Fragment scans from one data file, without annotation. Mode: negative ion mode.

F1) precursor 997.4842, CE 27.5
       mz INTENSITY
-------------------
  997.484        39
  626.271        16
  625.268       100
  460.189         7
  251.083         5
  152.071        58
  139.027         5
  134.061         7
  122.060        39
  107.037         8

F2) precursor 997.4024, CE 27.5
       mz INTENSITY
-------------------
  397.136         4
  322.036         8
  321.033       100
  285.056        19
  247.077         5

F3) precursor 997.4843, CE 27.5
       mz INTENSITY
-------------------
  997.484        49
  675.198         6
  626.271        18
  625.268       100
  460.188         6
  289.051        10
  152.071        59
  134.060         9
  122.060        39
  107.037         7

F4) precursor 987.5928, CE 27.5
       mz INTENSITY
-------------------
  415.147        12
  397.136        39
  312.227         7
  311.223       100
  293.213         7
  277.218        23
  171.102        20
  101.023         8
   89.023         8
   71.013         9

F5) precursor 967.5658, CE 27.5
       mz INTENSITY
-------------------
  415.147        31
  397.136       100
  291.197        30
  277.218        53
  235.082         9
  125.024         8
  113.024        10
  101.023        19
   89.023        19
   71.013        22

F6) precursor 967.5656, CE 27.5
       mz INTENSITY
-------------------
  415.146        11
  397.136        17
  294.216         8
  293.213       100
  275.202         5
  223.134         5
  195.139         7
  101.023         5
   89.023         6
   71.013         7

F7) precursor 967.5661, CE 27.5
       mz INTENSITY
-------------------
  415.147        31
  397.136       100
  291.197        37
  277.218        45
  165.128        11
  125.024        10
  113.024         9
  101.023        16
   89.023        18
   71.013        21

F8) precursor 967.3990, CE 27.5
       mz INTENSITY
-------------------
  805.346        83
  581.240        51
  401.162        20
  205.087        76
  191.071        19
  190.063        83
  179.071        44
  179.035        24
  175.040       100
  164.047        22

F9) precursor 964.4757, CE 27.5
       mz INTENSITY
-------------------
  904.492       100
  903.489        31
  902.489        10
  173.045        11
  113.023        14
  101.024        20
   89.023        24
   85.029        20
   73.028        11
   71.013        38

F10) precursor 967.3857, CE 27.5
       mz INTENSITY
-------------------
  967.385        23
  935.358        16
  643.279        17
  626.271        17
  625.268       100
  593.242        26
  152.071        78
  134.061        11
  122.060        53
   71.013        10

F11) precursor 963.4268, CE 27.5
       mz INTENSITY
-------------------
  963.426        20
  626.271        18
  625.268       100
  593.241         7
  460.189         5
  152.071        63
  134.061         8
  122.060        44
  107.037         8
   71.013         6

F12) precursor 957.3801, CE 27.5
       mz INTENSITY
-------------------
  957.380        49
  925.353        36
  625.268        32
  593.242        62
  154.027        25
  153.019        26
  152.071       100
  139.003        29
  134.060        23
  122.060        72

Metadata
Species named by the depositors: Musa balbisiana
Instrument: Q Exactive
Project: Reference metabolome of Musa balbisiana, several tissues, redundant spectra removed
